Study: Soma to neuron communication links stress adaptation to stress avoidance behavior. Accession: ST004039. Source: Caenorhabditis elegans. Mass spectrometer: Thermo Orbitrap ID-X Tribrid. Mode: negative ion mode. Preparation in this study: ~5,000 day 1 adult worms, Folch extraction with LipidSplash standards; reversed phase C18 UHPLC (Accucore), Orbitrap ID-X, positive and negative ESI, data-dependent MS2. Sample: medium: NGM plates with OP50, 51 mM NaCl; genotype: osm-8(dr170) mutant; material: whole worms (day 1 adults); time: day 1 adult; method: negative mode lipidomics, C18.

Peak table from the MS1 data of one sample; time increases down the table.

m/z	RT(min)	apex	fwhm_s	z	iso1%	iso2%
917.7313	18.27	1.8e5	9	1	70	-
714.6515	18.27	1.1e5	6	-	-	-
825.6635	18.27	1.1e5	15	-	-	-
551.2706	18.27	7.7e4	12	-	-	-
353.1601	18.27	6.1e4	52	-	-	-
341.2694	18.27	5.9e4	171	-	-	-
334.1587	18.27	5.5e4	142	-	-	-
421.2439	18.27	5.4e4	67	-	-	-
591.3382	18.27	5.0e4	40	-	-	-
475.2907	18.27	5.0e4	171	-	-	-
535.3121	18.27	5.0e4	44	-	-	-
393.1761	18.27	4.7e4	44	-	-	-
516.2293	18.27	4.6e4	29	-	-	-
399.2748	18.27	4.6e4	160	-	-	-
432.2316	18.27	4.5e4	69	-	-	-
498.2188	18.27	4.3e4	152	-	-	-
283.2544	18.27	4.1e4	24	-	-	-
427.2697	18.27	4.0e4	46	-	-	-
575.3432	18.27	3.9e4	59	-	-	-
441.2490	18.27	3.9e4	62	-	-	-
796.6664	18.29	2.6e5	6	1	42	-
656.5749	18.29	9.4e4	6	-	-	-
739.6208	18.29	9.3e4	8	-	-	-
742.6192	18.29	9.1e4	6	-	-	-
666.6035	18.29	8.6e4	8	-	-	-
299.2226	18.29	6.5e4	21	-	-	-
565.2861	18.29	6.4e4	11	-	-	-
429.1763	18.29	5.0e4	101	-	-	-
349.1864	18.29	4.7e4	126	-	-	-
274.1012	18.29	4.6e4	76	-	-	-
462.2423	18.29	4.2e4	46	-	-	-
431.2647	18.29	4.0e4	29	-	-	-
305.0229	18.32	1.8e5	174	-	-	-
509.2602	18.32	5.2e4	181	-	-	-
253.1807	18.32	3.9e4	17	-	-	-
824.6602	18.35	1.7e5	9	-	-	-
758.5779	18.35	1.6e5	12	1	41	-
840.6895	18.35	1.0e5	6	-	-	-
718.6114	18.37	2.4e5	6	1	44	-
842.6169	18.37	1.7e5	6	1	54	-
982.7160	18.37	1.3e5	6	-	-	-
451.4515	18.37	1.1e5	6	-	-	-
305.1240	18.37	4.2e4	137	-	-	-
708.6141	18.40	5.9e4	6	-	-	-
888.7243	18.40	5.4e4	20	-	-	-
826.6320	18.42	6.0e4	11	1	66	-
966.7517	18.45	1.6e5	9	1	51	-
932.7400	18.45	1.3e5	6	1	57	-
1016.7677	18.45	8.7e4	14	1	76	-
758.9720	18.45	4.6e4	14	-	-	-
487.2908	18.50	4.1e4	101	-	-	-
771.4778	18.52	1.2e5	12	2	118	-
325.1291	18.52	4.3e4	189	-	-	-
290.1325	18.52	4.0e4	18	-	-	-
466.1925	18.52	3.7e4	41	-	-	-
707.5826	18.55	2.5e5	11	1	54	-
786.6604	18.55	1.4e5	8	-	-	-
473.2742	18.55	6.8e4	9	-	-	-
369.2643	18.55	6.0e4	165	-	-	-
731.5590	18.55	5.3e4	6	-	-	-
494.2235	18.55	4.7e4	104	-	-	-
651.6035	18.55	4.4e4	23	-	-	-
392.2003	18.55	4.2e4	32	-	-	-
695.5821	18.55	3.8e4	12	-	-	-
404.2002	18.55	3.8e4	15	-	-	-
427.3061	18.55	3.7e4	87	-	-	-
389.1448	18.55	3.6e4	14	-	-	-
824.6069	18.57	2.2e5	6	-	-	-
806.6481	18.57	2.1e5	6	-	-	-
697.6095	18.57	2.0e5	6	-	-	-
986.7568	18.57	1.2e5	6	-	-	-
369.2279	18.57	3.9e4	58	-	-	-
992.7672	18.60	5.7e4	18	1	61	-
980.7671	18.63	2.2e5	8	1	61	-
759.6458	18.63	2.1e5	6	-	-	-
297.0469	18.63	1.4e5	6	-	-	-
283.2556	18.63	4.2e4	29	-	-	-
485.2389	18.63	3.7e4	129	-	-	-
685.6094	18.65	1.6e5	6	-	-	-
954.7514	18.68	1.7e5	6	1	58	-
715.6198	18.68	1.0e5	6	-	-	-
901.7366	18.68	4.1e4	8	-	-	-
1493.9478	18.70	4.8e4	17	1	107	-
670.5906	18.73	2.4e5	6	-	-	-
387.0258	18.73	1.2e5	122	-	-	-
317.9766	18.73	8.0e4	180	-	-	-
487.2180	18.73	5.0e4	151	-	-	-
321.1917	18.73	4.5e4	82	-	-	-
403.2698	18.73	4.1e4	140	-	-	-
325.2746	18.73	4.0e4	172	-	-	-
362.1898	18.73	3.7e4	15	-	-	-
505.2289	18.75	4.2e4	38	-	-	-
510.2188	18.75	4.2e4	148	-	-	-
721.5981	18.75	4.2e4	6	-	-	-
397.3319	18.75	3.9e4	90	-	-	-
814.6321	18.78	2.2e5	8	1	47	-
838.6744	18.78	1.2e5	6	1	51	-
470.1876	18.78	5.3e4	157	-	-	-
255.0484	18.78	4.1e4	73	-	-	-
732.6272	18.80	2.7e5	8	1	43	-
